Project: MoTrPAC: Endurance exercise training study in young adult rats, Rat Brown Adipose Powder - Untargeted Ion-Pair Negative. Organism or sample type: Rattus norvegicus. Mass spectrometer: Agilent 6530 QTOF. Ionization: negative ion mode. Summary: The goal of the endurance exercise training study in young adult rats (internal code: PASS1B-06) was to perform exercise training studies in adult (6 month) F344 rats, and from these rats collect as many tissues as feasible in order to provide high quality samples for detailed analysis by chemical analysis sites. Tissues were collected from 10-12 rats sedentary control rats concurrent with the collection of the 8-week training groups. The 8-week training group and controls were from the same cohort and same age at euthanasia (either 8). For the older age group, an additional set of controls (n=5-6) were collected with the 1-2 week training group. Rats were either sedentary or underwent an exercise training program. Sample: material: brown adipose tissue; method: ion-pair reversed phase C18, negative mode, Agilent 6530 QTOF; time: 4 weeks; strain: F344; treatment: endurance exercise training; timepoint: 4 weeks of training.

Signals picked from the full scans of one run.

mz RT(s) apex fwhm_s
431.015 780 2.6e3 20
505.015 781 7.1e3 47
547.027 781 6.5e3 51
577.031 781 6.0e3 57
531.021 781 5.9e3 70
497.020 781 5.0e3 49
625.031 781 4.5e3 8
605.036 781 4.4e3 41
479.020 781 4.4e3 53
428.276 781 4.1e3 7
733.044 781 2.7e3 10
401.007 781 2.6e3 21
539.027 782 4.0e3 17
423.010 782 3.4e3 51
551.030 783 7.7e3 36
579.034 783 5.7e3 22
529.024 783 5.7e3 51
657.033 783 3.7e3 30
489.023 783 3.1e3 35
463.019 783 2.8e3 57
411.010 783 2.5e3 25
506.011 783 2.4e3 23
549.022 784 5.4e3 45
469.020 784 5.3e3 52
401.338 784 4.7e3 6
521.020 784 4.6e3 49
481.017 784 4.1e3 56
437.018 784 3.6e3 45
582.027 784 3.0e3 19
429.014 784 3.0e3 45
576.034 784 2.8e3 26
767.037 784 2.3e3 13
403.012 784 2.3e3 15
559.030 785 5.6e3 66
567.025 785 4.5e3 50
477.018 785 3.7e3 8
419.007 785 3.3e3 10
343.260 785 3.3e3 10
435.011 785 3.1e3 9
745.024 785 2.9e3 6
757.043 785 2.5e3 9
143.108 786 6.7e3 5
623.040 786 4.5e3 41
445.011 786 4.2e3 39
631.025 786 4.1e3 9
471.011 786 4.0e3 54
489.016 786 3.6e3 14
332.183 786 2.7e3 5
530.022 786 2.4e3 16
527.027 787 5.0e3 61
509.014 787 4.6e3 32
385.271 787 4.6e3 7
525.024 787 4.6e3 49
603.037 787 4.5e3 50
493.019 787 4.5e3 54
401.005 787 3.9e3 26
453.011 787 3.8e3 34
421.008 787 3.4e3 36
381.003 787 3.2e3 33
622.041 787 2.4e3 28
415.009 787 2.3e3 15
391.005 787 2.3e3 62
251.096 788 8.2e3 5
455.015 788 5.1e3 43
591.035 788 4.9e3 45
499.018 788 4.6e3 44
439.011 788 3.7e3 13
389.005 788 2.8e3 36
532.025 788 2.5e3 22
369.000 788 2.3e3 22
519.024 789 6.8e3 44
473.009 789 5.9e3 41
501.025 789 5.0e3 45
535.024 789 4.7e3 30
653.042 789 4.6e3 23
441.007 789 3.7e3 49
507.025 789 3.7e3 53
636.036 789 2.9e3 29
580.037 789 2.6e3 29
640.041 789 2.6e3 13
538.022 789 2.5e3 38
527.220 790 8.2e3 5
615.032 790 5.6e3 44
378.154 790 5.4e3 5
609.033 790 5.2e3 73
607.034 790 5.1e3 60
483.014 790 5.0e3 32
485.012 790 4.7e3 56
465.016 790 4.5e3 42
503.016 790 4.4e3 46
777.033 790 3.5e3 14
461.017 790 3.2e3 40
594.035 790 2.7e3 22
578.032 790 2.7e3 39
506.013 790 2.6e3 10
407.003 790 2.6e3 12
688.043 790 2.5e3 23
363.006 790 2.4e3 30
899.051 790 2.3e3 14
569.027 791 7.7e3 41
555.019 791 5.7e3 57
565.031 791 5.5e3 27
553.024 791 4.5e3 49
475.015 791 4.3e3 38
375.178 791 3.1e3 5
427.008 791 3.0e3 9
443.011 791 2.8e3 41
819.045 791 2.7e3 23
407.009 791 2.6e3 41
588.033 791 2.5e3 29
573.032 792 5.4e3 44
477.012 792 3.7e3 19
433.012 792 3.4e3 39
662.042 792 2.6e3 23
552.026 792 2.4e3 34
579.028 793 5.9e3 33
517.017 793 5.3e3 41
541.027 793 4.8e3 38
725.032 793 4.1e3 25
463.009 793 3.6e3 27
827.043 793 2.8e3 18
544.033 793 2.7e3 25
574.026 793 2.6e3 21
393.001 793 2.4e3 35
399.008 793 2.4e3 32
586.030 793 2.4e3 7
403.007 793 2.4e3 7
606.046 793 2.3e3 14
645.032 794 5.7e3 63
611.032 794 5.6e3 55
511.021 794 4.9e3 50
707.031 794 4.0e3 7
783.047 794 3.8e3 10
532.019 794 2.9e3 27
600.023 794 2.8e3 33
847.047 794 2.5e3 21
447.253 794 2.4e3 4
601.030 795 6.6e3 63
523.013 795 6.1e3 39
561.029 795 5.7e3 36
565.027 795 5.2e3 20
513.023 795 4.6e3 10
535.016 795 4.5e3 25
657.040 795 4.2e3 27
418.999 795 3.9e3 27
539.022 795 3.8e3 19
457.008 795 3.5e3 49
640.036 795 3.0e3 15
550.016 795 2.9e3 38
863.057 795 2.9e3 49
425.003 795 2.8e3 19
606.034 795 2.7e3 56
395.010 795 2.7e3 27
861.055 795 2.6e3 48
572.023 795 2.3e3 32
537.021 796 7.1e3 49
597.030 796 5.2e3 67
491.008 796 5.2e3 29
627.033 796 5.1e3 53
589.034 796 4.8e3 51
703.040 796 4.7e3 47
585.030 796 4.3e3 28
459.007 796 4.0e3 40
731.044 796 3.3e3 18
620.031 796 2.8e3 37
672.048 796 2.6e3 22
431.010 796 2.6e3 10
409.003 796 2.4e3 17
613.028 797 5.4e3 58
495.015 797 4.4e3 58
642.041 797 3.5e3 44
616.034 797 3.2e3 48
413.006 797 3.1e3 48
489.016 797 3.0e3 14
433.007 797 3.0e3 19
825.046 797 2.8e3 13
380.998 797 2.6e3 26
914.197 798 6.9e3 7
647.034 798 5.3e3 62
659.035 798 5.0e3 67
575.028 798 4.8e3 74
509.021 798 4.3e3 19
936.236 798 3.9e3 6
628.036 798 3.7e3 32
610.039 798 3.3e3 28
596.033 798 3.3e3 26
580.030 798 2.7e3 25
936.178 798 2.4e3 5
747.045 799 3.6e3 6
634.040 799 3.3e3 26
807.040 799 3.0e3 12
624.033 799 3.0e3 21
843.051 799 2.6e3 15
516.022 799 2.4e3 36
581.026 800 6.1e3 55
593.033 800 5.4e3 35
639.035 800 5.2e3 60
671.038 800 4.8e3 60
527.015 800 4.4e3 20
676.042 800 3.8e3 12
405.001 800 2.5e3 17
604.036 800 2.4e3 26
583.032 801 6.7e3 50
625.032 801 5.4e3 56
617.028 801 5.0e3 70
657.035 801 4.8e3 23
717.040 801 4.5e3 57
667.030 801 4.3e3 37
467.014 801 3.9e3 24
879.058 801 2.4e3 31
514.023 801 2.3e3 49
643.033 802 4.8e3 69
591.027 802 4.8e3 12
795.041 802 3.7e3 50
859.048 802 2.5e3 12
877.059 802 2.5e3 40
895.063 802 2.3e3 24
637.024 803 5.5e3 48
631.027 803 5.0e3 67
605.020 803 4.8e3 45
632.030 803 3.3e3 45
692.045 803 3.2e3 47
851.050 803 3.0e3 35
702.045 803 2.9e3 19
849.053 803 2.8e3 50
624.039 803 2.6e3 33
551.018 804 4.3e3 22
646.035 804 3.5e3 49
708.044 804 3.2e3 45
680.045 804 3.1e3 33
865.060 804 3.0e3 42
869.057 804 3.0e3 57
62.988 804 2.7e3 42
699.029 805 5.0e3 41
705.038 805 4.8e3 48
773.043 805 4.6e3 51
749.045 805 4.4e3 57
735.044 805 4.4e3 28
785.047 805 4.1e3 40
626.037 805 3.4e3 39
439.007 805 3.4e3 24
837.047 805 3.2e3 37
677.035 806 5.8e3 36
641.038 806 5.2e3 54
721.037 806 5.0e3 47
689.037 806 4.8e3 56
775.041 806 4.1e3 45
660.041 806 3.6e3 35
449.151 806 2.9e3 4
702.038 806 2.7e3 16
665.036 807 6.1e3 43
587.021 807 6.1e3 31
723.040 807 5.3e3 52
458.240 807 5.2e3 5
629.033 807 5.0e3 63
737.040 807 4.7e3 50
649.032 807 4.4e3 30
769.218 807 4.0e3 5
799.048 807 3.6e3 45
854.194 807 3.6e3 5
648.035 807 3.5e3 42
704.045 807 3.2e3 53
847.056 807 2.9e3 33
859.060 807 2.8e3 14
939.172 807 2.8e3 4
698.050 807 2.7e3 13
686.049 807 2.7e3 21
867.055 807 2.7e3 43
766.045 807 2.5e3 15
1109.122 807 2.3e3 4
599.262 808 1.0e4 5
892.212 808 9.4e3 6
633.032 808 6.5e3 45
693.034 808 5.8e3 44
727.033 808 5.7e3 53
695.033 808 5.3e3 56
555.353 808 5.3e3 5
684.240 808 5.1e3 5
783.046 808 4.7e3 9
757.040 808 4.6e3 46
791.043 808 4.4e3 49
805.047 808 4.1e3 51
672.046 808 3.9e3 27
835.049 808 3.8e3 38
801.046 808 3.7e3 47
817.049 808 3.7e3 46
811.050 808 3.6e3 55
831.056 808 3.2e3 37
578.029 808 3.0e3 23
833.051 808 3.0e3 47
670.041 808 2.9e3 33
608.040 808 2.7e3 9
584.029 808 2.5e3 19
435.008 808 2.5e3 28
437.002 808 2.5e3 13
618.031 808 2.4e3 43
796.056 808 2.4e3 9
873.065 808 2.3e3 11
316.921 809 9.3e3 77
709.036 809 5.5e3 53
715.037 809 5.5e3 44
599.024 809 5.2e3 67
759.039 809 5.2e3 46
673.027 809 4.8e3 29
761.043 809 4.7e3 41
627.024 809 4.6e3 29
585.015 809 4.4e3 25
623.025 809 4.4e3 9
681.027 809 4.3e3 45
573.019 809 4.0e3 16
621.027 809 4.0e3 23
654.042 809 3.1e3 43
650.032 809 3.0e3 35
688.040 809 2.9e3 12
678.036 809 2.9e3 10
612.032 809 2.9e3 43
608.033 809 2.9e3 51
602.028 809 2.6e3 19
853.053 809 2.5e3 53
891.055 809 2.5e3 32
683.034 810 6.3e3 41
619.025 810 6.0e3 50
741.040 810 5.5e3 55
675.035 810 5.1e3 50
765.042 810 5.1e3 42
673.038 810 4.6e3 18
739.040 810 4.5e3 53
655.033 810 4.4e3 66
685.038 810 4.2e3 54
644.035 810 3.4e3 47
598.032 810 3.4e3 44
841.050 810 3.1e3 53
736.045 810 2.6e3 19
552.018 810 2.6e3 28
782.050 810 2.4e3 48
576.029 810 2.3e3 21
443.002 810 2.3e3 18
570.017 810 2.3e3 17
697.036 811 5.3e3 48
661.037 811 5.0e3 49
745.034 811 4.8e3 48
725.036 811 4.8e3 33
755.043 811 4.7e3 47
779.047 811 4.3e3 36
767.048 811 4.1e3 25
797.049 811 4.0e3 46
803.047 811 3.9e3 39
807.049 811 3.8e3 24
819.051 811 3.8e3 35
614.031 811 3.7e3 50
543.018 811 3.4e3 11
813.051 811 3.4e3 37
829.052 811 3.3e3 52
825.055 811 3.1e3 32
728.042 811 3.0e3 42
734.047 811 2.9e3 24
839.052 811 2.9e3 47
564.028 811 2.8e3 54
628.037 811 2.7e3 21
732.049 811 2.6e3 21
778.047 811 2.6e3 22
792.053 811 2.5e3 46
729.039 812 5.2e3 45
719.037 812 5.0e3 39
743.041 812 4.6e3 41
753.042 812 4.0e3 55
855.055 812 3.4e3 33
630.034 812 3.0e3 43
640.046 812 2.9e3 9
539.010 812 2.8e3 22
845.054 812 2.7e3 51
843.062 812 2.6e3 8
746.050 812 2.6e3 6
464.301 813 7.5e3 6
527.297 813 7.5e3 6
651.029 813 6.7e3 37
669.031 813 5.9e3 52
691.036 813 4.9e3 58
707.036 813 4.7e3 57
747.040 813 4.7e3 53
793.050 813 4.0e3 27
519.015 813 3.6e3 10
591.015 813 3.5e3 21
815.047 813 3.5e3 51
559.014 813 3.3e3 18
742.048 813 2.8e3 34
736.057 813 2.7e3 18
751.041 814 4.6e3 50
769.044 814 4.3e3 50
678.041 814 3.7e3 49
603.018 814 3.3e3 20
756.047 814 2.8e3 44
499.011 814 2.8e3 10
463.012 814 2.5e3 7
532.111 815 5.4e3 5
711.036 815 5.2e3 48
787.048 815 4.9e3 40
731.034 815 4.7e3 41
777.042 815 4.5e3 41
617.086 815 4.4e3 4
